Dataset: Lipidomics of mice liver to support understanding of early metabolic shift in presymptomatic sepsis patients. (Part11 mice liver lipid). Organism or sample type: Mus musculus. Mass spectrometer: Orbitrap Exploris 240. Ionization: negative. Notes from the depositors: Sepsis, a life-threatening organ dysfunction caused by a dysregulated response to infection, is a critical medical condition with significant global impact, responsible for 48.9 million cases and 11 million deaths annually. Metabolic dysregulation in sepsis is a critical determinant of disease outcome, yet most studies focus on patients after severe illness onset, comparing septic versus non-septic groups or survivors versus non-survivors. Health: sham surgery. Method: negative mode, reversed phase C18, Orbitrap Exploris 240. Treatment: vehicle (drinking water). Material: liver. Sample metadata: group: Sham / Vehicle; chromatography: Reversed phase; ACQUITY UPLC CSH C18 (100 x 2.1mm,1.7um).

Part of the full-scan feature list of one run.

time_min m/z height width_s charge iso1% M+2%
6.36 853.134 6.2e5 6 1 85 87
6.36 1007.148 4.9e5 8 1 101 -
6.36 877.128 4.5e5 8 1 86 -
6.36 932.148 4.1e5 7 - - -
6.36 967.173 3.1e5 7 1 93 -
6.36 997.160 2.1e5 7 - - -
6.36 1030.050 1.7e5 3 - - -
6.36 956.149 1.6e5 5 - - -
6.37 1009.131 6.1e5 10 - - -
6.37 221.025 5.3e5 11 - - -
6.37 880.153 3.7e5 6 1 89 59
6.37 875.156 1.8e5 8 - - -
6.37 895.205 1.6e5 6 - - -
6.37 957.150 1.5e5 4 - - -
6.38 341.049 4.0e5 8 - - -
6.38 786.508 3.4e5 7 - - -
6.38 346.018 2.4e5 7 - - -
6.39 952.178 3.7e5 7 - - -
6.39 1083.145 2.8e5 6 1 92 72
6.39 780.479 2.0e5 7 - - -
6.39 252.997 1.6e5 5 - - -
6.40 210.950 9.9e5 9 - - -
6.40 493.242 5.0e5 9 - - -
6.40 299.002 4.2e5 10 - - -
6.41 256.955 8.4e5 9 - - -
6.41 207.837 1.5e5 5 - - -
6.42 769.148 4.9e5 6 1 75 -
6.42 219.845 3.0e5 5 - - -
6.42 221.842 1.9e5 6 - - -
6.43 873.160 2.5e5 9 1 82 -
6.45 855.055 1.6e5 2 - - -
6.46 980.134 2.6e5 4 - - -
6.48 771.146 1.4e6 8 - - -
6.48 754.178 6.5e5 9 - - -
6.49 863.164 1.2e6 8 - - -
6.49 864.164 1.1e6 6 1 82 -
6.49 776.067 6.5e5 8 1 78 -
6.49 743.154 5.8e5 6 - - -
6.49 734.175 4.4e5 6 - - -
6.49 733.481 3.7e5 7 - - -
6.49 785.059 3.3e5 3 - - -
6.50 773.534 5.5e5 7 - - -
6.50 877.578 5.0e5 5 - - -
6.50 843.149 4.7e5 5 - - -
6.50 845.057 3.7e5 5 - - -
6.51 773.144 1.1e6 7 1 61 -
6.51 611.132 1.1e6 7 - - -
6.51 783.064 7.7e5 7 - - -
6.51 868.048 6.9e5 7 - - -
6.51 841.072 6.6e5 6 - - -
6.51 843.066 5.1e5 4 - - -
6.51 816.072 5.0e5 4 - - -
6.51 833.044 4.9e5 3 - - -
6.51 832.045 4.8e5 4 - - -
6.51 870.047 4.3e5 6 - - -
6.52 568.088 1.1e6 3 1 47 -
6.52 772.147 9.1e5 8 - - -
6.52 766.095 8.0e5 4 - - -
6.52 744.152 6.6e5 5 - - -
6.53 775.066 1.3e6 8 - - -
6.53 751.159 1.2e6 7 - - -
6.53 752.159 1.2e6 6 1 75 -
6.53 203.074 1.1e6 8 - - -
6.53 594.043 9.2e5 8 - - -
6.53 876.575 6.9e5 7 - - -
6.53 742.156 6.6e5 8 - - -
6.53 878.077 6.4e5 8 1 65 -
6.53 227.496 6.2e5 5 - - -
6.54 201.071 1.4e6 6 - - -
6.54 850.123 9.4e5 8 1 61 -
6.54 783.100 7.8e5 6 - - -
6.54 613.130 5.8e5 6 - - -
6.54 767.132 3.4e5 5 - - -
6.55 849.122 1.0e6 8 - - -
6.55 612.134 7.8e5 6 - - -
6.55 227.493 5.8e5 8 - - -
6.55 781.069 5.4e5 4 - - -
6.56 567.089 1.3e6 7 - - -
6.56 740.546 9.3e5 7 - - -
6.56 684.142 4.5e5 5 - - -
6.57 788.545 8.7e5 10 - - -
6.58 838.560 4.0e5 4 - - -
6.61 249.978 4.2e5 7 - - -
6.61 217.866 2.3e5 5 - - -
6.62 550.182 9.4e5 6 - - -
6.62 569.195 6.3e5 5 - - -
6.62 600.225 4.1e5 5 - - -
6.62 215.868 3.8e5 5 - - -
6.62 954.122 3.5e5 10 - - -
6.62 372.901 3.4e5 7 - - -
6.62 239.949 3.2e5 6 - - -
6.62 225.897 2.7e5 5 - - -
6.63 242.944 5.9e5 21 - - -
6.63 590.333 5.8e5 6 - - -
6.63 440.889 4.9e5 16 - - -
6.63 955.121 4.5e5 10 - - -
6.63 288.936 3.9e5 6 - - -
6.63 421.226 3.9e5 4 - - -
6.63 931.679 3.6e5 4 1 45 -
6.63 563.334 2.9e5 7 - - -
6.63 545.346 2.8e5 4 - - -
6.63 570.846 2.3e5 4 - - -
6.63 502.859 2.2e5 6 - - -
6.63 869.184 2.2e5 7 - - -
6.63 343.995 2.2e5 6 - - -
6.63 531.238 1.8e5 3 - - -
6.63 519.327 1.6e5 5 - - -
6.63 226.966 1.6e5 7 - - -
6.64 311.169 2.8e5 6 - - -
6.64 248.960 2.6e5 5 - - -
6.64 888.675 1.7e5 3 - - -
6.64 638.834 1.7e5 4 - - -
6.64 339.199 1.6e5 7 - - -
6.64 486.279 1.5e5 3 - - -
6.64 529.238 1.4e5 3 - - -
6.65 953.122 3.5e5 13 - - -
6.65 602.223 2.9e5 5 - - -
6.65 610.254 2.2e5 3 - - -
6.65 601.227 2.0e5 4 - - -
6.65 530.270 1.6e5 3 - - -
6.65 297.153 1.5e5 8 - - -
6.66 597.304 4.1e5 6 1 51 -
6.66 830.494 1.8e5 6 1 50 -
6.66 593.334 1.8e5 5 - - -
6.66 208.977 1.7e5 12 - - -
6.67 221.025 1.3e6 30 - - -
6.67 1095.219 2.1e5 6 1 98 98
6.67 229.874 1.5e5 7 - - -
6.68 207.976 4.1e5 9 - - -
6.68 867.186 2.2e5 9 - - -
6.69 967.173 4.2e5 10 - - -
6.69 877.524 2.0e5 7 1 52 -
6.69 816.558 1.6e5 9 - - -
6.70 970.494 2.5e5 14 - - -
6.70 241.056 2.1e5 13 - - -
6.70 1054.523 1.8e5 13 - - -
6.70 971.170 1.7e5 6 - - -
6.71 931.133 3.3e5 5 1 78 -
6.71 1116.492 3.1e5 15 1 48 -
6.71 1002.508 2.2e5 14 - - -
6.71 935.127 2.1e5 5 1 74 -
6.71 764.515 1.7e5 8 - - -
6.73 313.078 1.3e6 12 1 25 14
6.73 712.492 3.5e5 7 1 58 -
6.73 982.227 1.5e5 6 1 75 51
6.74 223.028 1.4e6 16 - - -
6.74 909.553 5.3e5 6 1 32 -
6.74 881.211 3.6e5 11 1 59 -
6.74 240.059 2.7e5 11 1 26 -
6.74 224.028 2.6e5 11 - - -
6.74 984.539 2.5e5 8 - - -
6.74 445.084 1.9e5 10 - - -
6.74 1064.480 1.7e5 13 - - -
6.74 904.526 1.6e5 11 - - -
6.74 962.080 1.5e5 5 - - -
6.75 934.521 4.3e5 12 - - -
6.75 745.116 3.0e5 6 - - -
6.75 843.533 2.8e5 10 - - -
6.75 747.116 2.5e5 5 - - -
6.75 934.129 2.2e5 16 - - -
6.75 998.494 1.9e5 11 1 67 77
6.75 461.116 1.6e5 18 1 36 -
6.76 902.522 7.0e5 12 - - -
6.76 864.163 3.8e5 6 1 73 40
6.76 655.066 3.5e5 7 1 61 57
6.76 868.551 2.6e5 23 - - -
6.76 746.119 2.5e5 6 - - -
6.76 607.328 2.5e5 25 - - -
6.76 743.139 2.5e5 14 1 74 -
6.76 979.130 1.8e5 14 - - -
6.76 863.538 1.8e5 8 1 35 -
6.76 996.493 1.8e5 12 - - -
6.77 840.531 1.3e6 11 1 53 41
6.77 976.132 4.3e5 10 1 64 -
6.77 1055.534 2.5e5 12 - - -
6.77 387.097 1.9e5 14 - - -
6.77 963.080 1.5e5 5 1 74 -
6.78 803.195 6.7e5 7 1 68 -
6.78 964.540 3.8e5 12 1 63 40
6.78 935.530 3.0e5 15 - - -
6.78 491.359 2.8e5 16 - - -
6.78 891.176 2.7e5 7 1 69 -
6.78 806.195 1.9e5 6 - - -
6.78 790.535 1.7e5 7 1 74 -
6.78 1032.528 1.6e5 16 - - -
6.79 739.511 9.5e5 8 1 23 -
6.79 297.047 6.2e5 12 1 20 13
6.79 937.181 1.7e5 6 1 69 -
6.79 225.025 1.6e5 13 - - -
6.80 982.524 4.7e5 12 1 24 -
6.80 903.526 3.9e5 12 - - -
6.80 639.037 1.5e5 8 1 65 -
6.81 493.242 1.1e6 31 1 28 -
6.81 801.126 8.1e5 10 1 68 -
6.81 867.550 4.5e5 21 - - -
6.81 1178.463 1.7e5 15 - - -
6.82 814.560 7.4e5 12 1 61 -
6.82 371.066 5.4e5 11 1 32 25
6.82 849.111 4.7e5 7 1 85 69
6.82 875.145 4.6e5 10 1 85 -
